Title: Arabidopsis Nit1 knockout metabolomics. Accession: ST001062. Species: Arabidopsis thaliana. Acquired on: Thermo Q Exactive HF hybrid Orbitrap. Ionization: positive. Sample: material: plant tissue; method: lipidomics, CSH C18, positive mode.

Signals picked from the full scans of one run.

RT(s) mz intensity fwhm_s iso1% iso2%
402 767.631 3.2e6 4 55 20
402 191.107 1.8e6 4 15 -
402 1029.702 1.3e6 3 87 29
402 811.673 1.2e6 4 - -
402 478.390 1.1e6 19 32 -
402 407.368 8.3e5 4 27 -
402 1024.748 8.2e5 4 64 32
402 205.123 7.5e5 4 - -
402 151.076 7.1e5 4 - -
402 599.483 6.8e5 4 48 -
402 339.305 5.3e5 7 37 -
402 1052.611 5.2e5 4 59 33
402 748.615 4.9e5 5 - -
402 395.368 4.8e5 5 - -
402 567.620 4.3e5 3 - -
403 892.686 3.6e6 3 49 15
403 679.619 2.0e6 4 - -
403 697.629 8.0e5 5 - -
403 834.601 4.6e5 3 73 -
403 812.618 3.3e6 4 50 -
403 708.651 7.8e5 5 47 -
403 816.648 7.5e5 4 57 -
403 693.565 4.8e5 4 48 -
404 214.102 1.3e6 11 - -
404 551.515 6.2e5 2 - -
404 425.296 4.2e5 5 87 -
404 236.168 1.9e6 59 - -
404 419.352 1.7e6 4 28 -
404 531.478 1.3e6 4 34 -
404 575.516 4.5e5 3 - -
404 137.127 4.3e5 4 - -
404 692.599 4.2e5 4 60 -
405 475.415 4.6e6 4 33 6
405 576.536 2.4e6 4 39 7
405 569.435 1.5e6 5 46 -
405 698.631 1.3e6 4 50 19
405 165.128 8.7e5 3 - -
405 137.123 6.8e5 4 - -
405 695.614 6.4e5 3 - -
405 786.603 6.3e5 4 59 -
405 730.651 5.8e5 3 63 -
405 814.627 5.7e5 4 - -
405 553.461 4.9e5 4 41 -
405 850.597 4.9e5 3 54 -
405 492.442 4.7e5 2 48 -
405 886.693 4.6e5 3 37 -
405 848.581 4.5e5 3 59 -
405 211.168 4.3e5 3 - -
405 882.644 4.2e5 3 67 59
405 191.071 6.4e5 3 - -
406 907.595 4.3e6 3 65 18
406 891.541 8.1e5 4 - -
406 586.541 4.5e6 4 34 8
406 551.504 3.1e6 4 42 6
406 892.544 8.2e5 4 - -
407 214.080 1.8e6 33 - -
407 160.023 5.6e5 11 - -
408 591.497 4.0e6 4 39 -
408 367.268 4.4e5 55 - -
409 131.163 1.6e6 6 - -
409 214.032 4.2e5 2 - -
409 751.639 5.2e5 5 72 -
409 791.632 4.2e5 4 - -
410 786.676 6.2e5 4 48 -
410 829.657 5.4e5 4 70 28
410 693.565 2.3e6 4 43 11
410 758.223 2.0e6 4 69 63
410 688.609 1.2e6 4 41 6
410 552.433 1.1e6 4 - -
410 577.520 9.0e5 3 39 -
410 869.684 7.5e5 5 - -
411 748.661 1.1e6 3 46 15
411 863.696 8.4e5 3 66 16
411 313.274 4.9e5 7 15 -
411 750.627 4.2e5 5 - -
411 916.603 7.9e5 5 66 21
411 640.589 6.3e5 3 48 -
411 789.617 4.8e5 5 64 -
411 633.487 4.3e5 3 51 -
412 894.620 2.9e6 5 56 16
412 156.113 1.1e6 61 - -
412 784.661 1.1e6 4 62 -
412 550.629 9.6e5 4 39 -
412 1023.709 5.6e5 4 - -
412 339.290 5.3e5 4 24 -
412 580.547 5.2e5 3 39 -
412 842.665 3.1e6 4 53 -
412 191.107 9.5e5 4 7 -
412 1002.754 6.5e5 4 70 26
412 976.739 5.6e5 4 - -
412 1024.735 5.2e5 4 37 -
413 998.720 4.4e5 4 91 -
414 664.625 2.4e6 3 44 12
414 732.667 1.4e6 3 58 14
414 686.607 1.3e6 3 38 -
414 660.591 1.0e6 4 44 -
414 848.582 9.8e5 6 53 -
414 822.566 8.6e5 5 57 20
414 737.622 8.1e5 3 53 18
414 714.657 4.5e5 3 65 -
